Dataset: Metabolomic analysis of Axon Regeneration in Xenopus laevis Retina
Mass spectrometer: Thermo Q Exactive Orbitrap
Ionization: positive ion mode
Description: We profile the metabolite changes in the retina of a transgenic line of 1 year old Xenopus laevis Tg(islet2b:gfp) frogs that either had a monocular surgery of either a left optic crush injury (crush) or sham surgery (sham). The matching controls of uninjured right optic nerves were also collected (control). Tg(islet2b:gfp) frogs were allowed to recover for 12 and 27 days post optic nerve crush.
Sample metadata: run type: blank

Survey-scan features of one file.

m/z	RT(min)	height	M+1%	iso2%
104.107	12.93	1.8e5	-	-
342.101	12.93	1.3e5	19	-
355.281	12.93	6.3e4	-	-
173.078	12.93	6.1e4	-	-
289.141	12.93	5.8e4	14	-
393.209	12.93	5.6e4	16	-
507.328	12.93	3.9e4	30	-
141.138	12.93	3.0e4	-	-
322.295	12.93	3.0e4	20	-
546.399	12.93	2.8e4	32	-
474.291	12.93	2.4e4	26	-
432.280	12.93	2.4e4	24	-
224.185	12.93	2.0e4	-	-
408.244	12.93	2.0e4	28	-
347.182	12.93	1.9e4	-	-
332.330	12.95	2.7e5	23	4
298.310	12.95	2.6e5	20	-
304.299	12.95	2.4e5	20	-
127.123	12.95	2.3e5	7	-
256.299	12.95	2.1e5	17	-
217.104	12.95	2.0e5	8	-
282.315	12.95	1.9e5	22	6
251.185	12.95	1.8e5	12	-
125.107	12.95	1.8e5	8	-
305.156	12.95	1.7e5	12	-
371.092	12.95	1.7e5	24	9
261.130	12.95	1.6e5	10	-
301.075	12.95	1.6e5	19	-
300.326	12.95	1.5e5	18	-
387.086	12.95	1.4e5	24	-
296.243	12.95	1.4e5	14	-
268.211	12.95	1.4e5	14	-
167.154	12.95	1.1e5	-	-
349.183	12.95	1.1e5	13	-
196.206	12.95	1.0e5	15	-
495.090	12.95	9.4e4	28	12
182.190	12.95	9.3e4	12	-
271.151	12.95	9.0e4	14	16
130.159	12.95	8.8e4	9	-
259.151	12.95	7.5e4	-	-
278.067	12.95	7.4e4	26	-
327.250	12.95	7.4e4	-	-
300.201	12.95	7.1e4	-	-
344.227	12.95	6.9e4	15	-
255.156	12.95	6.8e4	17	-
226.951	12.95	6.6e4	-	-
479.095	12.95	5.9e4	34	12
360.362	12.95	5.8e4	27	-
222.170	12.95	5.5e4	-	-
245.136	12.95	5.3e4	-	-
111.092	12.95	5.2e4	-	-
511.085	12.95	5.1e4	37	-
229.141	12.95	5.0e4	-	-
139.123	12.95	5.0e4	-	-
174.185	12.95	4.9e4	-	-
405.053	12.95	4.8e4	27	43
350.166	12.95	4.8e4	23	-
315.177	12.95	4.8e4	15	-
558.182	12.95	4.8e4	-	-
388.253	12.95	4.8e4	14	-
155.118	12.95	4.7e4	-	-
346.310	12.95	4.4e4	26	-
296.294	12.95	4.4e4	23	-
493.313	12.95	4.3e4	23	-
213.109	12.95	4.3e4	-	-
380.213	12.95	4.3e4	25	-
256.175	12.95	4.3e4	-	-
141.102	12.95	4.2e4	-	-
187.094	12.95	4.2e4	-	-
146.117	12.95	3.9e4	-	-
240.180	12.95	3.8e4	-	-
153.138	12.95	3.6e4	-	-
537.339	12.95	3.4e4	-	-
365.157	12.95	3.4e4	-	-
590.425	12.95	3.4e4	34	-
318.279	12.95	3.4e4	21	-
551.354	12.95	3.4e4	30	-
339.129	12.95	3.3e4	25	-
250.201	12.95	3.3e4	-	-
532.383	12.95	3.3e4	33	-
576.410	12.95	3.2e4	-	-
449.286	12.95	3.1e4	-	-
257.135	12.95	3.1e4	-	-
322.135	12.95	3.0e4	-	-
437.235	12.95	3.0e4	-	-
114.128	12.95	3.0e4	-	-
201.109	12.95	3.0e4	-	-
317.049	12.95	2.8e4	-	-
318.292	12.95	2.7e4	-	-
321.130	12.95	2.7e4	-	-
488.357	12.95	2.7e4	29	-
295.078	12.95	2.6e4	-	-
254.284	12.95	2.6e4	-	-
302.284	12.95	2.6e4	-	-
217.077	12.95	2.6e4	-	-
270.279	12.95	2.6e4	-	-
463.302	12.95	2.6e4	29	-
330.315	12.95	2.5e4	31	-
212.149	12.95	2.5e4	-	-
634.451	12.95	2.5e4	-	-
